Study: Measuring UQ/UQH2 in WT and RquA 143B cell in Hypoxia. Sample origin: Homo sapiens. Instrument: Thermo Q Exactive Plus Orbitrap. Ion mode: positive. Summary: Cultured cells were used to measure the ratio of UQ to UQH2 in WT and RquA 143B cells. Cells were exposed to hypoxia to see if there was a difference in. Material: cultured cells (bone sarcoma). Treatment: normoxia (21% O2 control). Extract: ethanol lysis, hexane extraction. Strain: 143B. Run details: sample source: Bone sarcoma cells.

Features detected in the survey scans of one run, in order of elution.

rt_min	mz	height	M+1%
0.89	625.518	7.4e4	-
0.89	805.041	5.2e4	-
0.89	652.539	4.3e4	-
0.89	787.303	7.3e4	-
0.89	833.590	5.4e4	-
0.89	846.643	4.9e4	-
0.89	855.553	4.0e4	-
0.89	786.481	1.8e5	-
0.89	886.520	1.7e5	-
0.89	755.539	9.3e4	-
0.89	853.679	3.9e4	-
0.89	803.537	3.9e4	-
0.89	781.049	5.3e4	-
0.90	694.558	1.1e5	-
0.90	876.525	6.8e4	-
0.90	806.065	4.6e4	-
0.90	884.598	4.2e4	-
0.90	841.705	6.3e4	-
0.90	760.218	1.1e5	-
0.90	863.646	7.2e4	-
0.90	717.558	5.7e4	-
0.90	767.042	5.1e4	-
0.90	840.653	6.6e4	-
0.90	840.678	7.8e4	-
0.90	869.502	4.5e4	-
0.91	713.442	6.4e4	-
0.91	888.549	9.2e4	-
0.91	850.493	8.9e4	-
0.91	857.582	9.2e4	-
0.91	765.568	8.5e4	-
0.91	717.568	6.7e4	-
0.92	793.061	8.4e4	-
0.92	772.069	4.6e4	-
0.92	858.599	4.2e4	-
0.92	680.500	6.0e4	-
0.92	892.680	4.3e4	-
0.92	786.998	4.0e4	-
0.92	628.536	2.0e5	-
0.92	850.469	8.7e4	-
0.92	755.552	6.4e4	-
0.92	902.550	4.7e4	-
0.92	876.520	7.3e4	-
0.92	870.548	6.2e4	-
0.92	928.498	4.9e4	-
0.93	796.060	4.5e4	-
0.93	773.050	4.0e4	-
0.93	743.566	1.0e5	-
0.93	866.675	9.8e4	-
0.93	722.470	1.2e5	-
0.93	669.420	9.0e4	43
0.93	827.679	5.9e4	-
0.93	868.494	4.6e4	-
0.94	685.392	4.6e4	-
0.94	888.541	7.0e4	-
0.94	723.473	4.5e4	-
0.94	647.449	1.7e5	-
0.94	835.608	9.7e4	-
0.94	794.061	4.8e4	-
0.95	865.653	9.0e4	-
0.95	876.517	6.4e4	-
0.95	862.506	6.1e4	-
0.95	788.048	1.2e5	-
0.95	786.902	1.2e5	-
0.95	760.957	9.7e4	-
0.95	772.069	5.7e4	-
0.95	889.541	5.3e4	-
0.95	853.487	4.7e4	-
0.95	801.677	1.6e5	-
0.95	801.049	1.4e5	-
0.95	850.674	1.3e5	-
0.95	780.054	9.3e4	-
0.95	776.666	8.5e4	-
0.95	828.674	6.2e4	-
0.95	773.058	4.3e4	-
0.95	717.557	6.4e4	-
0.95	814.063	5.7e4	-
0.95	849.651	5.2e4	-
0.95	846.645	5.0e4	-
0.95	652.538	4.7e4	-
0.95	804.679	3.9e4	-
0.95	760.810	1.8e5	50
0.95	679.524	1.5e5	-
0.95	885.539	5.8e4	-
0.95	641.365	5.4e4	-
0.95	877.525	4.1e4	-
0.96	603.411	8.0e4	57
0.96	625.392	1.1e5	34
0.96	829.547	4.0e4	-
0.96	623.443	7.3e4	-
0.97	604.536	7.8e4	-
0.97	702.541	5.2e4	-
0.97	805.041	4.4e4	-
0.97	776.664	7.5e4	-
0.97	789.048	5.3e4	-
0.97	729.550	4.2e4	-
0.97	708.493	9.9e4	-
0.97	694.548	9.0e4	-
0.98	814.072	4.1e4	-
0.98	610.592	7.0e4	-
0.98	850.489	7.9e4	-
